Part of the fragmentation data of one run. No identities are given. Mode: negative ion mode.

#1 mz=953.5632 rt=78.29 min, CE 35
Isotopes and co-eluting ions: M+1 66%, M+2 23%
strong (>30%): 455.2726 473.5115 635.2256 637.1796 680.4025 703.9075 788.8208 849.9943 857.1592 907.3734 909.3149 930.0328 938.1487
medium (5-30%): 575.5607 586.9440 709.2709 731.1287

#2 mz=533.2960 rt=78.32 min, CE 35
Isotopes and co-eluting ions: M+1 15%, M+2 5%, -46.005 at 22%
strong (>30%): 251.1835 486.9882
medium (5-30%): 253.1231 415.4743 441.4177 443.3784 449.2032 459.2678 475.2286 489.3770 497.5336 517.2630
weak (<5%): 191.2030 209.0562 229.1079 235.1827 240.8700 285.2194 343.1910 357.3624 395.1620 397.2130 403.2112 444.0862 444.8709 453.5396 463.2170 467.1606 471.0898 473.1108 495.2596 496.0951 512.7588 514.7335 515.3370 525.2554

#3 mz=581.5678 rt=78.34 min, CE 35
strong (>30%): 281.1155 331.0942 381.1836 537.1797 563.4630
medium (5-30%): 177.1089 268.9630 319.2755 332.2847 359.0542 377.1586 399.3112 419.1751 423.2962 437.0765 463.4470 484.8773 493.2749 494.0743 519.1785 520.4496 523.4270 527.8373 535.3664 541.6123 545.1822 553.4183 560.7244 564.3216
weak (<5%): 219.8134 325.3649 344.2719 396.4718 439.5308 494.9756 507.4213

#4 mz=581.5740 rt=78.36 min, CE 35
strong (>30%): 330.9430 381.0338 536.7241 537.4778 563.5052
medium (5-30%): 229.1130 250.0586 254.2204 269.0800 281.0451 347.1114 358.2490 376.0885 385.2555 393.3179 396.9665 399.1701 425.1827 428.2433 431.0660 433.3212 449.4891 465.3044 479.2431 493.6836 501.5732 513.7731 521.4240 524.6962 527.1634 534.1976 535.2395 547.2865 559.2581 560.8034 564.3849

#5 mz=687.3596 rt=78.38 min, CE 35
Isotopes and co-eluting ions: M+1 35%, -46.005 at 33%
strong (>30%): 279.2607 280.2836 539.3900 551.2881 571.3375 613.6531 627.5598 629.5121 640.8672 642.7912 643.4973 669.2325
medium (5-30%): 249.1255 249.9198 273.2052 363.9217 379.2676 405.1944 413.1328 444.9326 450.9910 473.7281 483.1677 485.3743 491.1843 493.1475 528.5466 556.3552 587.3759 588.2888 595.3023 597.6586 623.1747 625.3436 653.4056 660.5562

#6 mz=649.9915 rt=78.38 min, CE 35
strong (>30%): 519.0608 603.4234 604.4645 605.2151 606.4113 607.2642 631.2338 632.3754
medium (5-30%): 252.2968 269.1410 313.3737 313.9903 333.6764 345.3622 392.4158 435.2856 437.0125 451.7469 465.1472 487.2350 492.2787 544.0604 548.0064 549.4915 550.6415 565.0706 566.3718 569.5112 576.0231 585.4026 587.6856 589.1163 590.2274 591.5715 611.1496 635.3217

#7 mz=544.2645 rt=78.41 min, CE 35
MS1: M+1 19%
strong (>30%): 476.2961
medium (5-30%): 525.2776
weak (<5%): 269.0723 481.5103 483.4008 497.9078 526.4260

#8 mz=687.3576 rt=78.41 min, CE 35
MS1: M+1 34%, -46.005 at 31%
strong (>30%): 485.0862 519.1700 629.3189 641.1796 641.8200 643.2017 666.9347
medium (5-30%): 243.9622 256.3149 296.2733 297.0594 329.3307 361.4157 363.1748 371.2165 397.3372 401.1566 456.4060 461.2418 486.1012 493.3093 509.4600 529.2551 569.3331 585.3352 586.4813 587.4862 589.5981 603.0449 607.3690 610.1597 619.0800 646.7712 659.8300 667.5789 669.2254

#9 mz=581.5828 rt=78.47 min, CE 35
strong (>30%): 280.9484 331.0640 381.0954 535.1784 537.1400
medium (5-30%): 169.0261 251.9872 253.1353 257.2346 269.1140 299.2176 318.7033 332.0950 369.0865 386.3843 429.0120 431.6596 435.2003 449.1190 463.4739 468.9292 472.7396 479.6826 484.9867 493.2881 505.5334 508.8526 521.4328 522.2663 545.3344 553.3663 563.6083 564.4207
weak (<5%): 219.0222 339.9232 379.0009

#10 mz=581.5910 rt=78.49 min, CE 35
strong (>30%): 280.9835 331.0267 380.8474 535.1544 537.2646 551.1884 563.1395
medium (5-30%): 168.9442 218.9332 269.1192 276.7769 318.9071 369.1055 414.3081 431.0606 435.9103 437.3550 441.0985 465.5159 466.9540 473.5347 475.9866 496.3798 511.9463 513.4211 519.4800 521.4717 522.6495 538.5456 545.4273 549.3073 549.9543 553.0198 557.0549 560.7518 561.9489

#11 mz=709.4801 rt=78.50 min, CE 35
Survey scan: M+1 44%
strong (>30%): 279.2655
medium (5-30%): 447.2737 448.1194
weak (<5%): 201.1947 211.1371 295.2352 310.3786 354.0884 429.1277 430.4288 478.2075 528.3646 557.5664 645.6776 652.3972 664.1886 669.6822 682.2248 688.3408 692.0355

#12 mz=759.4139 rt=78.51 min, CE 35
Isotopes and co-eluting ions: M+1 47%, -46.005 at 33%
strong (>30%): 675.0496 713.3117 741.3261
medium (5-30%): 269.0089 315.3507 329.3675 355.3578 419.4615 437.3099 455.2012 465.3561 467.1109 472.4765 477.2845 529.4363 549.5823 564.1592 573.1298 583.6098 591.3845 592.9365 597.0125 606.9798 630.1111 654.7712 663.5499 666.5818 671.5938 694.9750 712.1972 715.3407 729.5527
weak (<5%): 713.9297

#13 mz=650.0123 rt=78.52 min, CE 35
strong (>30%): 605.6429 606.3841
medium (5-30%): 255.1356 313.2988 403.2831 424.4008 438.4987 559.7852 585.2751 603.4361 611.3745 613.3216 621.5264 631.1657 632.2624
weak (<5%): 251.2780 253.0821 280.2126 365.2350 370.3028 372.8782 426.2674 444.5415 539.1604 552.2313 571.7150 581.2739 602.7245 604.0715 607.1089 610.0510 616.4561

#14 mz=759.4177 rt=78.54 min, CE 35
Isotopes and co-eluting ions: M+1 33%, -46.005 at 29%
strong (>30%): 620.6982 674.8331 695.0462 713.3068
medium (5-30%): 279.2085 328.2956 354.9901 365.3716 429.0024 447.1030 460.9576 473.5457 529.5483 563.1957 565.3740 577.4941 593.0532 643.5102 645.3608 660.3868 672.3508 682.7663 715.2192 716.1381 725.3445 731.2589 741.9313
weak (<5%): 509.5184 617.4734

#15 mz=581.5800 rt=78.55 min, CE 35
strong (>30%): 331.1263 381.0879 537.2576 563.4614
medium (5-30%): 218.9714 230.9933 252.8522 257.1752 280.9150 332.1053 381.8945 411.9729 416.8191 431.0850 437.3823 447.1795 451.3508 459.3387 465.4258 476.8696 481.4174 487.4595 507.3965 509.2188 518.1362 519.5328 520.7090 522.3246 523.4052 535.1334 536.2747 538.8470 543.6177 547.7623 551.3874 561.0821

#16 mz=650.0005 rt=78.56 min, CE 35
strong (>30%): 585.4717 604.2024 605.2505 606.2974
medium (5-30%): 313.2542 429.3276 432.3873 441.0863 460.9376 463.4382 494.9753 502.5285 503.1845 504.9694 512.1169 549.5283 551.4501 555.2449 561.3806 578.4704 582.0662 587.6793 589.1739 589.9844 591.4182 603.2305 611.2106 613.0746 615.3107 631.5803 641.4268
weak (<5%): 268.9517 387.3282 562.1898 614.5587 617.3004

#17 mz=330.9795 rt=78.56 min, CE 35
strong (>30%): 313.3445
medium (5-30%): 285.0906 287.2233
weak (<5%): 119.1317 144.8641 159.1174 171.0642 177.0062 180.8818 202.1041 223.2016 263.0501 268.2146 269.2160 269.8211 271.2083 273.1830 315.0969

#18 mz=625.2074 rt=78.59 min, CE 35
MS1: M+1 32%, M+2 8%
strong (>30%): 487.1860
weak (<5%): 581.0927 607.3734

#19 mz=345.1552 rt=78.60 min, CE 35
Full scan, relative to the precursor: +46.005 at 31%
strong (>30%): 161.0695 183.1107 301.0432 327.3660
medium (5-30%): 100.9099 173.1443 213.0741 215.0274 252.9559 254.8300 281.1650 283.0583 311.2701
weak (<5%): 99.9889 112.9548 114.9599 124.9190 143.1474 153.1986 154.1649 158.9699 179.2122 201.1036 214.2592 224.8654 257.2540 265.2062 269.2584 283.8907 285.1621 294.2579 298.7978 301.9570 313.3532 325.0414 339.0293

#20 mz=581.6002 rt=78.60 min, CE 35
strong (>30%): 281.1290 537.2114 563.3943
medium (5-30%): 169.0609 218.9668 231.0450 269.0905 282.2710 313.3064 318.8517 331.0736 340.7819 381.2747 425.4703 431.1449 452.1834 475.3585 482.4445 487.1236 493.3730 494.4136 497.3928 502.4881 519.6826 522.3394 523.5192 534.0325 535.0546 535.7596 538.2928 540.4243 545.6273 550.5904 564.0531
weak (<5%): 335.9280 507.2998

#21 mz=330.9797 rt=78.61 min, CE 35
strong (>30%): 313.2202
weak (<5%): 171.1586 181.0686 182.9276 193.0686 213.1673 218.1621 269.3122 270.2408 285.0281 286.0972 289.3184 295.1010 307.0756 315.2332

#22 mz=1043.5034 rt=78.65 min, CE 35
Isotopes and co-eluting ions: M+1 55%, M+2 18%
strong (>30%): 767.3756 907.5704 925.4419 963.3179 1025.4790
medium (5-30%): 546.9011 599.3206 830.8480 864.6429 866.8370 887.8954 927.6761 941.5919 942.8896 949.8342 965.5059 979.7673 981.6237 983.8895 1007.2174 1011.5134 1013.5756 1023.5579

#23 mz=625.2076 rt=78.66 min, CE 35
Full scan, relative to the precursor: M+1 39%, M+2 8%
strong (>30%): 487.2328 488.2640
weak (<5%): 474.1226 500.5109 505.1185 558.2084 563.2178 580.1430 602.9766 605.7966 607.6727 608.4440

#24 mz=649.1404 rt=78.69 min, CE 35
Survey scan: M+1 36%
strong (>30%): 605.2673
medium (5-30%): 589.3639 631.3709
weak (<5%): 216.0732 269.1594 272.2600 279.2166 327.9556 392.9545 394.9995 397.0351 400.3692 412.1964 415.7737 487.3194 548.4728 602.9912 612.5482 640.5116

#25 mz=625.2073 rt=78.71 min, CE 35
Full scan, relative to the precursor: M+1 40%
strong (>30%): 487.2239 488.1919
weak (<5%): 279.7824 563.1290

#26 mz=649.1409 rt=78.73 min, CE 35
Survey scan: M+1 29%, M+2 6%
strong (>30%): 605.1210
medium (5-30%): 584.7247
weak (<5%): 267.0065 268.9744 275.1469 280.0980 313.0352 363.2924 370.2424 437.4451 461.4308 515.4324 528.4499 554.7001 559.9128 562.4062 563.1638 565.0550 572.9944 574.5974 585.4862 588.3394 589.1749 591.2709 595.1826 601.3232 602.4184 606.0934 612.8820 631.0226

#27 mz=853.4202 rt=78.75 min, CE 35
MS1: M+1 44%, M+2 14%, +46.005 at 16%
strong (>30%): 563.1557 587.1988 605.4383 679.2715 735.4500 749.3735 773.3677 806.8989 807.6757 809.2295 817.5969 835.2466
medium (5-30%): 286.9301 379.2647 413.4011 497.3727 549.2827 559.2902 611.0997 705.1212 719.3544 737.6403 740.9930 743.8710 747.3552 757.2426 759.0421 765.3640 775.2917 791.3503 793.4590 799.6317 809.9727 825.6166 832.1177 833.8431

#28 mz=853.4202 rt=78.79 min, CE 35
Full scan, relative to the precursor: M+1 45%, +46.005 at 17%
strong (>30%): 365.3748 563.3892 605.1475 717.1981 735.2872 791.4571 817.3046 835.2964
medium (5-30%): 307.2236 432.8223 559.1125 585.5280 592.9053 631.2359 701.1394 704.9496 707.6982 709.1304 730.4267 731.5784 737.7658 744.8328 745.5146 749.3286 755.5541 763.2029 769.5038 775.4072 787.5684 792.8757 793.5762 807.2919 808.5327 809.4670 823.2710 825.3673

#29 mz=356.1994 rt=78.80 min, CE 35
strong (>30%): 214.1915 328.2718 338.2868
medium (5-30%): 136.0048 165.0566 188.0732 189.1294 205.1987 215.2656 219.1844 220.1711 241.0754 266.9931 271.2351 273.1895 299.1449 311.1548 312.3413 337.2069 341.2068
weak (<5%): 134.9986 150.1507 161.0746 167.1016 198.9483 202.0162 225.2224 231.0687 243.2830 244.2607 253.1842 269.2786 269.9971 295.2888 310.1724 320.2650

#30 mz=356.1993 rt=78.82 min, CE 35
strong (>30%): 214.0555 338.1862
medium (5-30%): 165.0714 188.1134 189.1985 202.1945 205.1122 213.0676 220.0500 241.2383 256.7317 269.2693 271.2341 273.2926 299.2473 312.2305 328.2581 341.0331
weak (<5%): 134.9933 173.8081 198.8651 200.1467 212.1719 215.2207 219.2288 243.1483 247.0832 255.1745 267.2983 281.2778 297.1915 308.0497 310.1799 311.3702 312.9371 329.2932

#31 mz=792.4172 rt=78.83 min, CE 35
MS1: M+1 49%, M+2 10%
strong (>30%): 262.2112 762.4699 774.3949
medium (5-30%): 249.1278 250.0554 280.1694 498.3088 744.1474 764.1570
weak (<5%): 235.0045 253.2144 276.2050 278.2755 293.1662 431.2067 447.9913 453.4519 507.0877 518.5558 524.5177 542.4750 560.6785 606.1248 617.8530 658.9077 664.2817 696.2431 707.4639 709.6734 724.1824 730.5137 746.1953 754.4885 756.2058 759.8114 772.1964

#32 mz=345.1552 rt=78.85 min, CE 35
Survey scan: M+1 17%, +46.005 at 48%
strong (>30%): 160.9592 183.0527 327.2667
medium (5-30%): 100.8758 112.9866 142.8845 159.0899 256.9856 281.0851 283.2584 284.2651 285.1875 287.3002 301.0565 326.3820 328.2167
weak (<5%): 111.1517 192.0759 198.9052 213.1918 241.1625 249.3099 255.3229 270.0674 279.3433 297.3443 299.1893 302.0082 308.3018 309.3389 317.2751 325.0032 329.2331

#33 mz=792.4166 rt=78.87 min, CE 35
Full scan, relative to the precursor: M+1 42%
strong (>30%): 249.2673 262.2543 762.4547 774.3760
medium (5-30%): 280.1656 744.4189 769.4680
weak (<5%): 252.9192 347.9249 469.3540 472.4073 479.5107 486.2749 498.2471 529.3989 530.1434 549.6489 556.5960 573.3438 633.4289 662.4041 665.4509 666.6766 689.8591 704.5022 715.3937 717.8024 727.9921 729.0253 730.5855 732.4486 746.7752 748.5392 749.3293 756.7154 775.3358

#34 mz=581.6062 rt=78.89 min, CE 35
strong (>30%): 169.0600 269.1353 281.1180 331.0932 380.9976 431.0428 535.2949 537.0437 553.2334 560.9501 562.7443 563.5950
medium (5-30%): 177.1452 209.9259 239.1936 253.0871 283.1401 318.7308 346.1832 369.4193 391.0756 401.4935 405.8293 411.3292 484.2859 491.3246 497.2275 503.3177 504.7075 522.2421 529.3711 536.1603 537.8610 542.2393 543.1213 545.3061

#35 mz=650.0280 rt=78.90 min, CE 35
strong (>30%): 606.2065 631.7493
medium (5-30%): 257.2306 259.3005 278.1906 311.2693 337.7443 353.1844 379.7151 395.2297 405.3943 419.3727 431.0519 509.6113 529.3599 530.1202 535.5730 554.1581 558.2681 560.1935 587.3633 589.5021 590.4655 596.6526 604.1804 605.1006 607.2476 608.6204 611.1133 617.1561 618.5502 631.0479 632.5408
weak (<5%): 295.2229 423.9355 581.1400

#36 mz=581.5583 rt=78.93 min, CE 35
strong (>30%): 281.0324 331.0568 380.9897 521.2289 522.1072 523.1910 535.1702 563.3109
medium (5-30%): 219.0274 282.2443 311.0899 319.1228 332.2333 359.1370 367.0613 371.0773 379.7266 382.8898 385.9651 411.1152 427.3740 429.0670 431.1159 446.8446 449.3657 467.3755 473.3259 495.5809 500.8705 502.4482 513.2272 515.0392 533.1180 537.4263 553.2549 565.7957

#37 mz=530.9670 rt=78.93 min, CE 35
strong (>30%): 281.0342 331.0453 381.1077 484.8196 487.3784 511.9976 513.4180
medium (5-30%): 173.9787 215.0732 227.8293 249.2576 281.9769 298.0518 367.9307 371.4161 377.2932 383.1762 397.9976 413.2097 430.6710 433.2985 434.2361 445.0189 447.3652 450.8478 455.2856 456.4327 460.4583 471.2767 480.2873 486.5684 496.5497 501.3609 503.3353 506.1137 512.6116

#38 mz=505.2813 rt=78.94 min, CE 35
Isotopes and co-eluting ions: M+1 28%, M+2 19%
strong (>30%): 413.3378 431.2664
medium (5-30%): 145.0743 461.2996 487.5778
weak (<5%): 163.1098 277.1830 285.3145 301.2923 331.3748 355.2997 369.3966 386.1010 399.1387 407.3481 420.7272 445.3715 455.3811 457.6784 459.2910 469.4881 473.2606 486.7154

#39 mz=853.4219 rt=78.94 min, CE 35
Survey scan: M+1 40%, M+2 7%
strong (>30%): 268.9090 478.3743 545.9765 680.4457 735.9115 750.2105 776.5247 794.0807 808.4692 810.2004 824.4413 832.2086 834.4218 835.9980 836.6052
medium (5-30%): 411.6934 450.3792 474.3343 483.9634 582.0047 676.4130 678.1212 720.1429 731.1271 734.1931 741.4200 746.5696 756.4229 758.3069 770.1304 774.6273 792.3658 799.9208 801.0859 815.8954 822.4681

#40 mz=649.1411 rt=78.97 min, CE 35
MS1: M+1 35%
strong (>30%): 606.2906
medium (5-30%): 569.4641 603.4096 605.6906 606.9290 613.6605 617.1716 631.1639 631.9587 636.2837
weak (<5%): 242.9945 321.0368 390.2896 410.2607 413.4828 416.3156 454.0306 458.4114 464.6501 481.3084 490.9435 527.4363 546.3378 548.1338 563.5296 573.5632 575.4692 576.1519 589.2083 590.1494 604.6597 614.3184 622.0515

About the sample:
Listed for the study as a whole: Petroselinum crispum, blank sample
Acquired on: LTQ-FT (Thermo Fisher Scientific)
Sample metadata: tissue: shoot; cultivar: Paramount; organism: Petroselinum crispum; treatment: greenhouse grown
Title: LC-MS analysis of parsley
